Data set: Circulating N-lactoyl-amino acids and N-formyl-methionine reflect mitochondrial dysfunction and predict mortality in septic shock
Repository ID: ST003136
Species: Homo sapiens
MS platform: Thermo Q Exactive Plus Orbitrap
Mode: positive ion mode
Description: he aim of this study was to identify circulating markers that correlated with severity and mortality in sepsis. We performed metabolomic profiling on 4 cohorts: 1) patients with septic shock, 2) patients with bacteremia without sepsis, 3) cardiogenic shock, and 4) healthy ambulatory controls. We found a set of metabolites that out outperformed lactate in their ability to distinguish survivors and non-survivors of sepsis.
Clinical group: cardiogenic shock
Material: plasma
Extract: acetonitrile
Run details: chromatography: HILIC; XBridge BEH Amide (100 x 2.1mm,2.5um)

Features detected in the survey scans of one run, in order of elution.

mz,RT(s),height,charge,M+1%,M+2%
167.107,224,6.2e4,-,-,-
155.070,224,6.0e4,-,-,-
174.076,224,5.6e4,-,-,-
109.101,224,5.1e4,-,-,-
146.980,224,4.9e4,-,-,-
462.284,224,4.8e4,-,-,-
310.128,224,4.8e4,-,-,-
81.034,224,4.8e4,-,-,-
71.060,224,4.4e4,-,-,-
192.065,224,4.4e4,-,-,-
157.086,224,4.2e4,-,-,-
185.117,224,4.2e4,-,-,-
328.212,224,4.1e4,-,-,-
154.050,224,3.6e4,-,-,-
187.071,225,9.6e5,1,11,-
124.087,225,6.8e5,1,7,-
170.058,225,3.2e5,-,-,-
337.175,225,2.8e5,1,18,-
246.124,225,2.2e5,-,-,-
224.049,225,2.1e5,-,-,-
255.097,225,1.7e5,-,-,-
303.134,225,1.2e5,-,-,-
144.982,225,1.1e5,-,-,-
140.082,225,1.0e5,-,-,-
344.139,225,8.6e4,-,-,-
160.060,225,7.3e4,-,-,-
536.282,225,5.3e4,-,-,-
303.232,225,4.0e4,-,-,-
95.024,225,3.9e4,-,-,-
215.056,226,7.8e5,-,-,-
271.092,226,5.9e5,1,11,-
301.118,226,3.6e5,-,-,-
198.087,226,3.0e5,-,-,-
258.170,226,2.2e5,-,-,-
185.056,226,1.9e5,-,-,-
337.252,226,1.8e5,-,-,-
361.166,226,1.6e5,-,-,-
255.239,226,1.5e5,-,-,-
268.039,226,1.2e5,-,-,-
238.107,226,1.1e5,-,-,-
323.171,226,1.0e5,-,-,-
184.985,226,8.5e4,-,-,-
100.039,226,8.4e4,-,-,-
113.071,226,8.3e4,-,-,-
288.134,226,8.0e4,-,-,-
282.133,226,6.6e4,-,-,-
156.102,226,6.5e4,-,-,-
183.068,226,5.9e4,-,-,-
81.070,226,5.3e4,-,-,-
585.269,226,4.4e4,-,-,-
520.340,226,3.6e4,-,-,-
364.196,227,7.9e5,1,18,-
175.071,227,7.1e5,1,9,-
524.369,227,5.7e5,1,26,-
254.220,227,3.1e5,-,-,-
153.127,227,3.0e5,-,-,-
135.117,227,3.0e5,-,-,-
347.170,227,2.9e5,-,-,-
633.255,227,2.5e5,1,32,-
311.149,227,2.2e5,1,20,-
107.086,227,1.9e5,-,-,-
953.608,227,1.6e5,-,-,-
150.113,227,1.5e5,-,-,-
948.652,227,1.2e5,-,-,-
576.101,227,1.1e5,-,-,-
579.375,227,1.0e5,-,-,-
105.070,227,9.5e4,-,-,-
95.086,227,9.0e4,-,-,-
134.060,227,8.0e4,-,-,-
187.097,227,7.7e4,-,-,-
93.070,227,7.3e4,-,-,-
393.223,227,7.2e4,-,-,-
258.081,227,7.1e4,-,-,-
119.086,227,6.9e4,-,-,-
198.051,227,6.7e4,-,-,-
166.050,227,5.6e4,-,-,-
626.197,227,5.2e4,-,-,-
137.133,227,4.7e4,-,-,-
227.066,227,4.4e4,-,-,-
591.345,227,4.0e4,-,-,-
504.272,228,4.2e5,1,28,-
510.280,228,3.7e5,1,31,-
85.028,228,2.3e5,-,-,-
555.310,228,2.1e5,1,41,-
184.060,228,1.6e5,-,-,-
120.044,228,1.3e5,-,-,-
269.059,228,1.2e5,-,-,-
256.224,228,1.1e5,-,-,-
275.160,228,1.0e5,-,-,-
89.035,228,9.7e4,-,-,-
568.239,228,8.8e4,-,-,-
655.297,228,8.7e4,-,-,-
286.139,228,8.4e4,-,-,-
329.159,228,7.7e4,-,-,-
446.290,228,5.2e4,-,-,-
526.253,228,5.2e4,-,-,-
256.038,228,5.1e4,-,-,-
479.230,228,4.5e4,-,-,-
154.086,228,4.1e4,-,-,-
186.112,230,9.1e5,1,10,-
